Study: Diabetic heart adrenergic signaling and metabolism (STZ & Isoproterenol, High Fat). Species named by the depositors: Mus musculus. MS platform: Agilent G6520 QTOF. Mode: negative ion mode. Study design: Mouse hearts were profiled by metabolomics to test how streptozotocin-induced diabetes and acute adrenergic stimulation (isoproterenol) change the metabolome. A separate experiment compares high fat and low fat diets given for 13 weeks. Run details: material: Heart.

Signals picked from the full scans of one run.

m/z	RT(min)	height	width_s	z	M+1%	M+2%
444.244	16.11	7.3e2	21	-	-	-
463.272	16.12	1.1e3	8	1	46	-
491.278	16.12	8.1e2	7	-	-	-
290.910	16.12	7.5e2	17	-	-	-
693.973	16.12	6.9e2	89	-	-	-
513.300	16.12	6.8e2	7	-	-	-
405.160	16.12	6.4e2	24	-	-	-
156.949	16.14	8.9e2	14	-	-	-
711.940	16.14	7.7e2	42	-	-	-
304.172	16.14	6.1e2	33	-	-	-
195.909	16.17	1.1e3	17	-	-	-
472.257	16.17	5.7e2	5	-	-	-
278.153	16.17	5.6e2	19	-	-	-
517.282	16.19	7.9e2	29	-	-	-
141.017	16.19	7.3e2	21	-	-	-
270.903	16.21	9.7e2	7	-	-	-
513.291	16.21	7.6e2	48	-	-	-
275.103	16.21	7.1e2	12	-	-	-
673.361	16.21	6.3e2	10	1	61	-
529.293	16.21	6.1e2	12	-	-	-
416.273	16.22	8.6e2	27	-	-	-
491.271	16.24	8.7e2	4	-	-	-
195.810	16.24	7.8e2	26	-	-	-
235.924	16.26	6.4e2	33	-	-	-
255.824	16.27	1.1e3	44	-	-	-
476.331	16.29	9.3e2	25	-	-	-
211.079	16.29	7.7e2	36	-	-	-
499.286	16.29	6.5e2	6	-	-	-
464.283	16.29	6.2e2	8	-	-	-
314.907	16.29	6.0e2	13	-	-	-
347.212	16.31	6.1e2	41	-	-	-
233.050	16.32	9.8e2	10	-	-	-
248.975	16.32	7.2e2	61	-	-	-
939.007	16.34	8.2e2	5	-	-	-
419.281	16.34	7.1e2	9	-	-	-
221.845	16.34	6.5e2	21	-	-	-
215.913	16.34	6.3e2	30	-	-	-
347.092	16.34	6.3e2	8	-	-	-
221.842	16.36	7.2e2	11	-	-	-
421.227	16.36	6.6e2	21	-	-	-
195.033	16.36	5.7e2	27	-	-	-
515.285	16.39	8.8e2	39	-	-	-
444.246	16.39	8.4e2	19	-	-	-
132.868	16.39	5.8e2	13	-	-	-
273.886	16.39	5.8e2	11	-	-	-
235.924	16.41	6.5e2	28	-	-	-
136.893	16.42	9.6e2	10	-	-	-
249.037	16.42	7.1e2	9	-	-	-
517.290	16.42	6.9e2	13	-	-	-
248.971	16.42	6.1e2	16	-	-	-
216.915	16.42	6.0e2	24	-	-	-
195.907	16.44	1.2e3	27	-	-	-
199.805	16.44	7.1e2	58	-	-	-
270.900	16.46	8.7e2	16	-	-	-
294.892	16.46	8.6e2	52	-	-	-
673.359	16.46	7.5e2	19	-	-	-
146.028	16.46	6.2e2	66	-	-	-
477.269	16.49	6.9e2	17	-	-	-
365.227	16.49	6.9e2	38	-	-	-
352.858	16.51	5.9e2	21	-	-	-
450.306	16.52	8.5e2	24	-	-	-
405.155	16.52	5.8e2	7	-	-	-
337.902	16.52	5.7e2	24	-	-	-
306.078	16.54	8.7e2	11	-	-	-
177.038	16.54	6.0e2	9	-	-	-
404.231	16.56	6.0e2	26	-	-	-
505.281	16.57	7.4e2	18	-	-	-
490.298	16.59	7.7e2	15	-	-	-
188.938	16.59	6.8e2	39	-	-	-
671.333	16.59	6.1e2	27	-	-	-
270.902	16.62	8.9e2	11	-	-	-
419.278	16.62	6.1e2	5	-	-	-
219.846	16.64	9.8e2	72	-	-	-
515.285	16.65	8.3e2	22	-	-	-
491.266	16.67	8.9e2	35	-	-	-
450.313	16.67	8.3e2	7	-	-	-
470.257	16.67	7.6e2	97	-	-	-
416.274	16.69	8.1e2	18	-	-	-
517.277	16.69	6.5e2	15	-	-	-
174.062	16.69	5.6e2	12	-	-	-
582.369	16.70	6.2e2	8	-	-	-
464.278	16.70	5.6e2	25	-	-	-
297.824	16.72	1.2e3	136	-	-	-
116.962	16.72	1.1e3	36	-	-	-
138.940	16.74	1.1e3	34	-	-	-
501.266	16.75	1.0e3	41	-	-	-
257.820	16.75	9.6e2	96	-	-	-
530.320	16.75	6.8e2	41	-	-	-
607.378	16.75	6.6e2	17	-	-	-
211.080	16.75	6.3e2	16	-	-	-
299.821	16.77	9.6e2	65	-	-	-
174.059	16.77	7.0e2	40	-	-	-
531.300	16.77	6.4e2	5	-	-	-
306.075	16.79	9.4e2	12	-	-	-
475.292	16.79	7.0e2	9	-	-	-
221.843	16.79	6.8e2	44	-	-	-
132.869	16.79	6.5e2	17	-	-	-
673.354	16.79	6.3e2	13	-	-	-
195.811	16.80	8.3e2	95	-	-	-
337.899	16.80	7.0e2	16	-	-	-
278.153	16.80	7.0e2	41	-	-	-
465.248	16.80	6.7e2	16	-	-	-
211.931	16.80	6.5e2	14	-	-	-
364.239	16.82	8.8e2	22	-	-	-
409.279	16.82	5.9e2	32	-	-	-
294.889	16.84	9.9e2	14	-	-	-
249.040	16.84	8.1e2	29	-	-	-
304.171	16.84	6.9e2	21	-	-	-
156.947	16.85	9.3e2	49	-	-	-
432.267	16.85	8.2e2	129	-	-	-
396.864	16.85	6.9e2	94	-	-	-
459.308	16.89	8.5e2	53	-	-	-
582.370	16.89	6.8e2	49	-	-	-
346.880	16.89	6.6e2	18	-	-	-
275.107	16.89	6.3e2	30	-	-	-
293.892	16.90	1.0e3	33	-	-	-
448.276	16.90	7.9e2	16	-	-	-
504.302	16.92	8.7e2	20	-	-	-
215.913	16.92	5.9e2	16	-	-	-
529.288	16.92	5.9e2	26	-	-	-
270.899	16.94	8.1e2	8	-	-	-
364.236	16.94	7.4e2	17	-	-	-
235.922	16.94	7.2e2	12	-	-	-
475.293	16.94	7.1e2	9	-	-	-
276.051	16.94	6.4e2	12	-	-	-
517.289	16.95	8.3e2	20	-	-	-
530.327	16.95	5.7e2	6	-	-	-
603.962	16.97	1.2e3	92	-	-	-
116.929	16.97	1.1e3	35	-	-	-
248.974	16.97	7.1e2	43	-	-	-
490.298	16.99	7.9e2	21	-	-	-
476.332	17.00	1.0e3	19	-	-	-
423.276	17.00	9.6e2	98	-	-	-
485.266	17.00	6.1e2	28	-	-	-
263.007	17.02	9.9e2	26	-	-	-
132.868	17.02	8.0e2	40	-	-	-
290.905	17.02	7.9e2	7	-	-	-
431.277	17.02	6.8e2	34	-	-	-
404.228	17.02	6.8e2	31	-	-	-
444.242	17.04	7.9e2	42	-	-	-
441.132	17.04	6.0e2	5	-	-	-
164.983	17.04	5.7e2	12	-	-	-
511.307	17.05	5.6e2	12	-	-	-
515.292	17.07	7.8e2	13	1	48	-
711.943	17.07	7.2e2	43	-	-	-
513.297	17.07	6.8e2	30	-	-	-
311.902	17.07	6.5e2	14	-	-	-
517.275	17.09	6.5e2	9	-	-	-
477.266	17.10	7.2e2	16	-	-	-
275.107	17.10	6.4e2	17	-	-	-
255.824	17.12	7.7e2	31	-	-	-
274.054	17.14	1.0e3	55	-	-	-
419.275	17.14	7.6e2	10	-	-	-
283.263	17.17	8.5e2	10	-	-	-
530.317	17.17	7.5e2	25	-	-	-
335.905	17.17	6.7e2	23	-	-	-
470.265	17.17	6.1e2	13	-	-	-
250.980	17.17	5.9e2	11	-	-	-
462.274	17.19	1.0e3	40	-	-	-
120.039	17.19	6.7e2	58	-	-	-
177.037	17.20	6.1e2	13	-	-	-
347.207	17.20	5.9e2	18	-	-	-
491.262	17.22	9.1e2	14	-	-	-
283.267	17.22	7.6e2	17	-	-	-
491.270	17.23	8.4e2	22	-	-	-
517.288	17.23	7.2e2	15	-	-	-
504.303	17.27	7.4e2	15	-	-	-
116.072	17.27	6.2e2	68	-	-	-
450.314	17.28	1.1e3	37	-	-	-
235.925	17.28	9.6e2	19	-	-	-
299.820	17.28	8.6e2	24	-	-	-
416.270	17.28	7.9e2	28	-	-	-
501.270	17.30	9.2e2	21	-	-	-
257.928	17.30	8.7e2	13	-	-	-
396.863	17.30	8.2e2	23	-	-	-
274.880	17.35	1.2e3	9	-	-	-
249.037	17.35	7.0e2	29	-	-	-
314.904	17.35	6.1e2	23	-	-	-
255.822	17.37	7.8e2	26	-	-	-
504.297	17.37	6.9e2	13	-	-	-
270.901	17.38	8.7e2	16	-	-	-
195.032	17.38	6.1e2	30	-	-	-
318.150	17.40	5.8e2	23	-	-	-
176.896	17.42	1.1e3	7	-	-	-
515.287	17.42	8.0e2	25	-	-	-
365.229	17.42	5.8e2	28	-	-	-
176.901	17.45	1.2e3	11	-	-	-
1040.034	17.45	6.0e2	38	-	-	-
293.892	17.47	1.0e3	33	-	-	-
263.008	17.47	8.0e2	22	-	-	-
517.282	17.47	6.3e2	8	-	-	-
116.961	17.48	1.2e3	30	-	-	-
273.884	17.48	8.0e2	8	-	-	-
347.213	17.48	6.6e2	67	-	-	-
259.923	17.50	7.9e2	104	-	-	-
361.189	17.50	5.8e2	23	-	-	-
513.290	17.50	5.7e2	19	-	-	-
304.173	17.50	5.7e2	21	-	-	-
475.301	17.52	7.6e2	17	-	-	-
470.263	17.52	6.4e2	7	-	-	-
